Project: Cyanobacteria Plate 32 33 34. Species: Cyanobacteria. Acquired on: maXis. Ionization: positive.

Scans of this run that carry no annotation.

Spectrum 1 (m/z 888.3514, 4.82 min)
  229.154 999
  303.092 616
  285.106 520
  660.203 479
  888.347 271
  302.134 252
  304.096 208
  662.198 156
  661.210 155
  230.158 154
  286.110 137
  231.060 134
  305.096 134
  303.133 107
  558.278 94
  184.152 87
  287.100 80
  330.133 70

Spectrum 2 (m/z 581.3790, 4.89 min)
  313.174 999
  311.199 411
  291.193 385
  292.198 385
  314.177 213
  311.229 133
  312.203 102
  313.084 77
  309.207 62
  291.253 51
  562.379 51
  269.210 49
  579.345 48
  315.210 46
  293.199 43

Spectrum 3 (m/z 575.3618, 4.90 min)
  291.193 999
  292.195 149
  575.361 112
  307.165 93
  311.196 82
  325.169 81
  309.201 64
  343.178 64

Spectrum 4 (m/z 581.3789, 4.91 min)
  313.175 999
  311.198 357
  291.193 350
  314.178 195
  292.196 167
  312.202 93
  293.191 71
  233.127 66
  561.363 54
  187.109 52
  310.208 46
  313.092 43
  311.159 41

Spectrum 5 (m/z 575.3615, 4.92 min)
  291.193 999
  307.165 260
  575.360 202
  343.178 155
  292.197 133
  309.205 113
  325.166 107
  311.196 73
  309.163 69
  325.106 51
  149.091 44
  235.130 39
  305.178 39
  310.203 35

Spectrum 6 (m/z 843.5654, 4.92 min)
  575.363 999
  576.364 401
  343.179 335
  325.167 320
  307.157 151
  577.368 69
  344.182 62
  313.173 47
  345.186 47
  326.171 45
  308.161 32

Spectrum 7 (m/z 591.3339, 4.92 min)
  341.140 999
  591.329 750
  323.220 387
  323.128 303
  324.133 180
  339.138 126
  325.167 125
  320.255 122
  325.232 112
  342.145 108
  321.115 105
  324.218 89
  144.955 86
  283.062 85
  326.175 82
  343.143 78
  589.339 75
  291.196 73

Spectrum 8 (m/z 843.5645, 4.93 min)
  575.361 999
  343.179 347
  576.363 323
  325.169 260
  307.157 148
  577.367 89
  326.173 57
  344.180 57
  313.175 39
  308.162 35
  579.354 31

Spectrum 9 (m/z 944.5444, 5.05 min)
  944.549 999
  407.215 67
  941.410 47
  172.112 39

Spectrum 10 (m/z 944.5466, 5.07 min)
  944.548 999
  941.571 20
  615.239 19

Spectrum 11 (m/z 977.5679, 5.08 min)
  977.565 999
  956.592 47

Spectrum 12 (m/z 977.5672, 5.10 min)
  977.568 999
  313.172 74
  513.220 37

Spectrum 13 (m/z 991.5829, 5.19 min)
  991.583 999
  143.114 57
  405.249 53

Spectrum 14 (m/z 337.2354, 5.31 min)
  337.234 999
  119.084 46

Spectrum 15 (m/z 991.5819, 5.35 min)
  991.582 999
  388.220 16
  989.574 11
  100.109 10

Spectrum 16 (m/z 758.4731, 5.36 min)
  758.473 999
  756.100 76
  756.421 70
  299.091 57
  471.290 50

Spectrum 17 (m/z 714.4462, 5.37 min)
  714.446 999
  233.187 35
  165.087 31
  710.486 31
  712.513 30
  712.338 30
  711.493 28

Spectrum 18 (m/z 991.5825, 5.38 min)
  991.582 999
  970.603 22
  905.496 18
  281.186 16
  906.500 16

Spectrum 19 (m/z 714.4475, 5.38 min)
  714.448 999
  711.490 44
  693.474 35
  133.086 29
  710.487 23
  206.110 19
  712.379 18

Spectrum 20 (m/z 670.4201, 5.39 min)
  670.420 999
  667.381 25
  357.208 24
  667.462 22
  230.109 22
  337.241 17
  668.366 17
  318.240 17

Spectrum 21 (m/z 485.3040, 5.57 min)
  471.332 999
  134.096 478
  359.206 425
  227.137 347
  414.766 302
  233.188 294
  165.091 263
  472.333 190
  281.183 184
  121.063 179
  334.222 162
  233.128 161
  415.267 144
  427.304 133
  485.305 130
  171.111 126
  277.218 126
  303.170 123

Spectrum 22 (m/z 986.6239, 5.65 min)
  969.602 999
  970.603 797
  281.186 529
  233.128 512
  303.167 397
  267.171 369
  298.211 246
  504.783 242
  971.606 221
  388.227 220
  134.094 200
  234.132 198
  593.365 186
  227.140 172
  370.231 169
  389.225 167
  504.279 154
  282.189 151

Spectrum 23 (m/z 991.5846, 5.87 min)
  991.584 999
  969.599 13
  906.534 11
  971.605 11
  905.508 10
  299.226 8
  921.502 7
  970.600 7
  303.169 7
  268.168 6
  281.186 6

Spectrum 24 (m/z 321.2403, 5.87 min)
  321.240 999
  301.217 109
  119.082 88
  187.113 87
  302.216 83
  131.085 80
  146.106 80
  303.227 80
  169.103 79
  319.220 61
  155.083 55
  305.246 55
  143.088 51
  193.129 50
  304.233 49
  171.111 49
  207.171 48

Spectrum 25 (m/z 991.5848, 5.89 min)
  991.584 999
  970.605 14
  370.231 11
  401.283 10
  267.170 8
  963.591 8
  864.493 8
  971.597 7
  861.487 7
  973.581 6
  906.517 6
  974.551 6

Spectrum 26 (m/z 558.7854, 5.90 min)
  558.784 999
  244.133 364
  314.161 313
  397.172 257
  462.259 230
  314.664 226
  315.165 168
  134.096 140
  231.103 135
  237.142 127
  245.136 126
  463.258 115
  241.133 111
  502.241 105
  398.177 92
  425.168 89
  196.113 83
  428.212 79

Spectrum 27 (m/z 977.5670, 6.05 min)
  977.569 999
  344.227 37
  956.592 32

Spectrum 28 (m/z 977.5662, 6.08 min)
  977.567 999
  363.189 58
  679.496 51
  337.203 48

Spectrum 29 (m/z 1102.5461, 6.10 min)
  244.134 999
  859.419 226
  860.421 189
  1102.551 181
  245.136 121
  861.420 92
  859.569 33
  241.134 32
  411.157 32
  862.422 31
  246.141 30

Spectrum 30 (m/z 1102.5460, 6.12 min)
  244.133 999
  859.418 363
  245.135 201
  1102.546 184
  860.421 150
  861.421 45
  411.146 42
  246.137 34
  237.146 33

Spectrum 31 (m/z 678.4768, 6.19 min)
  351.250 999
  678.481 242
  352.254 228
  392.309 82
  199.095 62
  401.198 59
  661.463 57
  385.209 55
  641.392 52
  247.201 46
  141.069 42

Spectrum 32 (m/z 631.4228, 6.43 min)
  319.225 999
  337.235 183
  320.226 180
  337.106 91
  335.198 80
  207.100 63
  371.207 34

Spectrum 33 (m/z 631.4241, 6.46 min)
  319.224 999
  337.103 225
  320.226 137
  337.234 135
  335.197 125
  353.201 92
  371.209 80
  207.098 72
  631.427 70
  453.309 47
  338.111 43
  354.202 37
  336.199 32
  311.259 30

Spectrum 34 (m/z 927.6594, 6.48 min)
  631.423 999
  353.199 541
  632.428 483
  371.210 268
  341.204 195
  335.195 129
  633.436 115
  354.202 107
  372.211 84
  336.193 82
  635.408 54
  627.218 51
  399.313 44

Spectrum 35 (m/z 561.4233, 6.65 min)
  244.133 999
  190.123 707
  561.421 691
  134.096 686
  371.305 676
  397.173 580
  314.161 457
  558.784 452
  314.664 429
  462.262 349
  231.100 260
  245.136 228
  237.141 218
  315.158 215
  353.191 198
  559.292 195
  105.068 190
  372.310 189

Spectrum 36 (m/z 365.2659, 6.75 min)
  365.267 999
  195.125 174
  363.308 159
  133.087 93
  95.083 92
  196.123 64
  105.071 46

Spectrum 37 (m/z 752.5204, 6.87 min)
  752.521 999
  437.323 156
  319.228 121
  749.459 118
  481.242 105

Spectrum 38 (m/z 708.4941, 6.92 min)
  708.494 999
  437.309 113
  190.127 103
  704.548 82
  413.264 79
  135.049 60

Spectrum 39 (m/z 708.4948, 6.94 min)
  708.494 999
  321.235 155
  706.451 148
  437.307 134

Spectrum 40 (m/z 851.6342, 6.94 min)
  437.314 999
  438.318 413
  439.319 114
  134.098 30

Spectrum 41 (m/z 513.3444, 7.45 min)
  513.344 999
  268.111 32

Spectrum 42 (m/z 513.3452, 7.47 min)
  513.344 999
  105.073 49

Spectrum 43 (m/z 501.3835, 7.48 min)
  501.383 999
  148.112 113
  462.361 79
  397.315 71
  499.434 68

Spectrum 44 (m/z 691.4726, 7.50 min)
  691.474 999
  392.308 45
  376.303 36
  689.571 32
  119.088 29
  319.224 22
  689.304 21
  687.521 19
  496.291 18
  688.458 18
  689.522 18
  369.243 16
  387.278 16

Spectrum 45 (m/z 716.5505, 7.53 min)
  716.549 999
  133.085 284
  503.303 223
  504.312 142
  262.178 140
  392.311 113
  713.529 102
  131.072 95
  713.415 91
  437.297 90
  177.113 89
  360.187 84
  393.314 83
  134.092 80
  413.174 76
  347.205 69
  714.546 65
  265.186 64

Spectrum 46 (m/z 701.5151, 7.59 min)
  701.520 999
  374.304 77
  375.308 24
  503.307 13
  149.096 12
  135.080 11

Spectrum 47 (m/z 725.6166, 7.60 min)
  374.303 999
  375.307 220
  337.105 118
  408.311 58
  722.508 48

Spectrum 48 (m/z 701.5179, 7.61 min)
  701.519 999
  701.394 7

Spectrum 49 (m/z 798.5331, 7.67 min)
  798.532 999
  767.520 158
  766.509 120
  796.475 79
  125.081 72
  693.369 65
  241.095 63
  408.308 63
  374.296 51
  768.494 47
  360.204 44
  735.469 41

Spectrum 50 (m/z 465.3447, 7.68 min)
  465.345 999
  105.069 44
  190.122 32

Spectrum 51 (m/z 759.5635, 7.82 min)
  759.563 999

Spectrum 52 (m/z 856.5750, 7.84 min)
  856.577 999
  825.558 100
  824.542 93
  759.561 62
  143.142 49
  190.121 49
  729.504 49
  826.560 47
  117.066 44
  315.025 43
  124.091 42
  147.116 37
  121.102 35
  439.319 31
  465.346 29

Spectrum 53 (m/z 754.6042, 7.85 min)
  115.112 999
  513.394 813
  545.422 508
  137.096 403
  481.367 327
  225.185 266
  577.449 258
  169.123 242
  199.168 232
  546.424 224
  221.152 220
  195.137 214
  609.471 206
  251.201 203
  449.337 184
  116.117 183
  514.397 171
  705.551 171

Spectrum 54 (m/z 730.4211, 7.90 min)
  730.423 999
  262.218 127
  161.096 126
  728.361 92
  727.461 79
  728.296 79

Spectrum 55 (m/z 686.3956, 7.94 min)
  686.396 999
  408.307 89
  683.436 66
  149.060 43
  491.363 37
  150.065 34
  151.069 32
  348.283 29
  275.091 27
  682.441 22
  684.420 22
  175.073 19
  278.078 19
  110.110 19
  259.099 19
  337.232 18

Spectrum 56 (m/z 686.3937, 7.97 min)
  686.395 999
  408.309 192
  149.059 84
  683.442 83
  304.223 57
  683.500 49
  453.348 39
  409.312 38

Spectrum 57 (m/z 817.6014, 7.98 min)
  817.602 999
  815.507 9
  135.081 9
  137.093 8
  276.274 8
  465.333 8
  572.436 7
  453.352 7
  796.591 7
  803.477 7
  306.281 7
  797.595 6
  396.315 6
  408.303 5
  164.115 5
  147.122 5

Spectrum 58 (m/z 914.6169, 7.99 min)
  914.615 999
  883.587 74
  882.586 60
  453.357 55
  911.523 39

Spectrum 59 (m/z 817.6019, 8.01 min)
  817.602 999
  572.445 8
  116.115 7
  540.407 6
  279.222 5

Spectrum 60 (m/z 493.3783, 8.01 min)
  493.379 999
  190.123 658
  189.138 279
  105.069 239
  191.125 176
  283.173 158
  287.238 91
  491.361 89
  207.150 87
  208.156 71
  479.394 53
  171.115 51
  185.132 46
  284.180 38
  133.103 38
  203.180 38
  372.284 37
  259.241 35

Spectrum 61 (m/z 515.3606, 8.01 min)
  515.361 999
  105.068 60
  513.375 47
  136.122 39

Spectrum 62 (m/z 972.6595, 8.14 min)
  972.658 999
  105.070 86
  143.144 86
  940.639 85
  941.633 59
  845.608 54
  969.579 54

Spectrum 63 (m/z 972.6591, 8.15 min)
  972.657 999
  970.554 61
  264.121 58
  941.631 52
  155.072 44
  940.635 40
  516.359 33

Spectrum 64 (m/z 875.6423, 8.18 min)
  875.643 999
  294.138 55
  445.255 55
  155.112 48
  413.320 46
  414.340 41
  873.552 41

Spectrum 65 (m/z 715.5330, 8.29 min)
  715.533 999
  713.507 103
  695.423 52
  551.380 45
  712.604 43

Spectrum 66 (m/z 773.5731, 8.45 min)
  773.578 999
  399.210 171
  675.381 72
  771.556 51

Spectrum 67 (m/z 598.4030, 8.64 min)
  598.401 999
  377.185 513
  358.189 280
  359.193 141
  193.157 131
  135.117 129
  378.189 83
  289.213 74
  485.454 65
  109.102 63
  159.112 58
  360.179 50
  545.493 43
  131.091 42
  581.507 42
  596.377 42
  467.456 40
  578.470 40

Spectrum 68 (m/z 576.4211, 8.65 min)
  576.419 999
  295.184 690
  337.194 501
  338.197 295
  296.185 151
  264.140 148
  309.201 131
  542.457 91
  339.191 87
  354.217 86
  155.151 83
  574.453 75
  294.199 73
  197.163 68
  205.196 65
  173.097 61
  277.172 54
  141.040 47

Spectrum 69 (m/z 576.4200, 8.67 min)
  576.419 999
  295.184 855
  337.195 598
  296.187 168
  338.198 143
  197.163 115
  354.221 107
  309.198 89
  155.154 79
  264.140 70
  542.452 50
  297.180 48
  319.183 40
  560.467 39
  339.192 38
  294.199 30
  301.211 29
  310.204 29

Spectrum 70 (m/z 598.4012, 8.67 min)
  598.400 999
  377.186 422
  358.191 272
  359.185 97
  378.188 91
  301.214 79
  193.159 47
  376.204 44
  545.495 37
  546.490 34
  527.477 31
  360.182 30
  578.478 30
  289.218 29
  596.398 28
  379.190 28
  595.392 28
  528.486 25

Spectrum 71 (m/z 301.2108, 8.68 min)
  258.251 999
  301.210 786
  259.252 280
  257.248 272
  276.261 253
  240.242 197
  222.231 128
  109.099 72
  104.080 67
  159.134 65
  277.267 61
  275.260 56
  239.235 55
  241.242 52
  125.096 48
  299.313 47
  95.086 44
  174.158 43

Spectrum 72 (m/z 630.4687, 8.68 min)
  630.470 999
  628.453 323
  190.125 132
  627.422 123
  131.083 97
  291.196 80
  185.041 74
  137.100 72
  337.201 69
  334.239 63
  600.452 62
  610.405 59
  598.466 55
  105.073 53
  331.213 49
  375.211 49
  615.446 47
  465.359 47

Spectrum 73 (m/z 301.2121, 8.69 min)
  258.252 999
  301.212 459
  257.247 275
  276.261 233
  259.255 216
  240.241 160
  275.260 117
  239.238 85
  95.084 78
  274.158 74
  222.233 69
  241.244 67

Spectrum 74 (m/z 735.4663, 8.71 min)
  735.464 999
  467.265 263
  468.264 84
  509.275 74
  558.430 71
  291.194 65
  141.131 57
  319.227 57
  283.224 56
  347.227 52
  469.269 51
  134.100 48
  573.411 46
  733.450 44
  189.128 43
  311.257 42
  249.189 41
  380.298 40
